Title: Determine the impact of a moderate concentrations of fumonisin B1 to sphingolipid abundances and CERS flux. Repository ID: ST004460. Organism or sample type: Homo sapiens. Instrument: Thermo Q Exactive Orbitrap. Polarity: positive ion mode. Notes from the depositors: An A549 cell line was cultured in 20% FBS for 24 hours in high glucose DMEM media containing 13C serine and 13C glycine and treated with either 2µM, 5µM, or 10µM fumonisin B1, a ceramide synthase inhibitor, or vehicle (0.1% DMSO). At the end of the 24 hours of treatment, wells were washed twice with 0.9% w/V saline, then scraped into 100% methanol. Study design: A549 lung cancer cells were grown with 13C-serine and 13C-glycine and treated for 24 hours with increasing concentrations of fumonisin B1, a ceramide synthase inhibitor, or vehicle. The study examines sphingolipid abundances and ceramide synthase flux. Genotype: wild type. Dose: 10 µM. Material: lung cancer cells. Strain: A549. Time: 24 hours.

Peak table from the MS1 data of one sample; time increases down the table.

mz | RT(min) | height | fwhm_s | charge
754.252 | 11.45 | 1.6e6 | 5 | 1
538.556 | 11.45 | 9.0e5 | 5 | -
840.575 | 11.45 | 8.7e5 | 6 | -
1109.319 | 11.45 | 8.4e5 | 5 | -
702.543 | 11.45 | 7.8e5 | 7 | -
712.489 | 11.45 | 7.3e5 | 4 | -
925.578 | 11.45 | 4.5e5 | 3 | -
776.559 | 11.45 | 4.2e5 | 5 | -
1457.923 | 11.46 | 1.2e6 | 3 | 1
804.329 | 11.46 | 9.3e5 | 2 | -
1440.895 | 11.46 | 8.1e5 | 5 | -
492.426 | 11.46 | 6.1e5 | 13 | -
1635.141 | 11.46 | 5.2e5 | 3 | 1
727.574 | 11.47 | 1.1e6 | 5 | 1
903.597 | 11.47 | 7.8e5 | 4 | -
1484.072 | 11.47 | 4.2e5 | 4 | -
1109.820 | 11.48 | 1.4e6 | 3 | -
1497.072 | 11.48 | 1.3e6 | 6 | -
1482.906 | 11.48 | 1.3e6 | 6 | -
1486.082 | 11.48 | 1.3e6 | 6 | 1
1441.899 | 11.48 | 1.2e6 | 4 | -
772.575 | 11.48 | 9.2e5 | 10 | -
695.462 | 11.48 | 6.5e5 | 10 | -
1485.075 | 11.48 | 6.4e5 | 5 | -
891.596 | 11.49 | 1.0e6 | 6 | 1
1623.140 | 11.49 | 7.6e5 | 6 | 1
790.607 | 11.49 | 7.3e5 | 5 | -
1575.128 | 11.49 | 4.9e5 | 3 | -
845.591 | 11.49 | 4.9e5 | 4 | -
886.581 | 11.50 | 9.4e5 | 5 | 1
1488.893 | 11.50 | 8.9e5 | 4 | 1
836.539 | 11.50 | 6.7e5 | 4 | -
1239.822 | 11.50 | 5.3e5 | 4 | -
1548.105 | 11.50 | 4.7e5 | 4 | -
694.521 | 11.50 | 4.7e5 | 5 | -
1237.815 | 11.50 | 7.4e5 | 3 | -
762.600 | 11.50 | 3.7e5 | 5 | -
703.548 | 11.50 | 3.3e5 | 4 | -
757.330 | 11.51 | 7.1e5 | 4 | -
1491.903 | 11.51 | 3.5e5 | 4 | -
752.523 | 11.52 | 1.1e6 | 6 | 1
522.597 | 11.52 | 8.4e5 | 8 | 1
772.302 | 11.52 | 8.3e5 | 4 | -
831.587 | 11.52 | 7.8e5 | 6 | -
1613.138 | 11.52 | 6.2e5 | 3 | -
633.572 | 11.52 | 5.4e5 | 4 | -
578.523 | 11.52 | 5.3e5 | 7 | -
707.855 | 11.52 | 2.6e5 | 3 | -
1263.833 | 11.53 | 1.3e6 | 5 | 1
768.268 | 11.53 | 9.1e5 | 5 | 1
806.344 | 11.53 | 7.6e5 | 3 | -
1102.313 | 11.53 | 6.3e5 | 16 | -
1238.819 | 11.53 | 4.2e5 | 5 | -
844.526 | 11.54 | 5.5e5 | 4 | -
744.319 | 11.54 | 5.3e5 | 7 | -
816.575 | 11.55 | 9.4e5 | 10 | -
1451.081 | 11.55 | 9.4e5 | 6 | -
1612.134 | 11.55 | 7.1e5 | 5 | -
1577.143 | 11.55 | 5.3e5 | 6 | -
802.368 | 11.55 | 3.4e5 | 4 | -
1448.069 | 11.56 | 1.2e6 | 5 | 1
797.528 | 11.56 | 9.1e5 | 12 | -
1101.312 | 11.56 | 7.0e5 | 8 | -
1266.843 | 11.56 | 3.8e5 | 3 | -
704.559 | 11.57 | 1.6e6 | 9 | -
1537.103 | 11.57 | 3.2e5 | 3 | -
1470.904 | 11.57 | 5.0e5 | 3 | -
663.417 | 11.58 | 1.4e6 | 4 | 1
820.525 | 11.58 | 1.3e6 | 7 | 1
466.535 | 11.58 | 1.3e6 | 4 | 1
586.439 | 11.58 | 1.2e6 | 4 | -
738.504 | 11.58 | 1.1e6 | 8 | 1
531.463 | 11.58 | 9.0e5 | 6 | -
731.425 | 11.58 | 8.0e5 | 6 | -
587.441 | 11.58 | 7.6e5 | 3 | -
663.454 | 11.58 | 7.0e5 | 19 | -
817.576 | 11.58 | 6.9e5 | 7 | -
619.566 | 11.58 | 5.7e5 | 10 | -
1509.094 | 11.58 | 4.7e5 | 7 | -
1456.073 | 11.58 | 4.1e5 | 9 | -
859.331 | 11.59 | 1.3e6 | 12 | -
786.504 | 11.59 | 9.2e5 | 3 | -
1546.084 | 11.59 | 8.6e5 | 6 | 1
1160.843 | 11.59 | 8.4e5 | 4 | -
1471.910 | 11.59 | 7.6e5 | 3 | -
775.314 | 11.59 | 3.8e5 | 4 | -
752.560 | 11.60 | 1.1e6 | 5 | 1
1562.117 | 11.60 | 1.1e6 | 4 | 1
1319.611 | 11.60 | 7.7e5 | 3 | 1
734.512 | 11.60 | 6.7e5 | 4 | -
1548.140 | 11.60 | 5.2e5 | 5 | -
521.530 | 11.60 | 4.1e5 | 10 | -
1472.069 | 11.61 | 7.6e5 | 9 | 1
1336.637 | 11.61 | 7.6e5 | 3 | -
1438.028 | 11.61 | 7.2e5 | 4 | 1
1448.109 | 11.61 | 7.1e5 | 5 | -
569.300 | 11.61 | 6.4e5 | 7 | -
509.504 | 11.61 | 5.8e5 | 4 | -
698.265 | 11.61 | 4.1e5 | 3 | -
1454.060 | 11.62 | 1.1e6 | 5 | 1
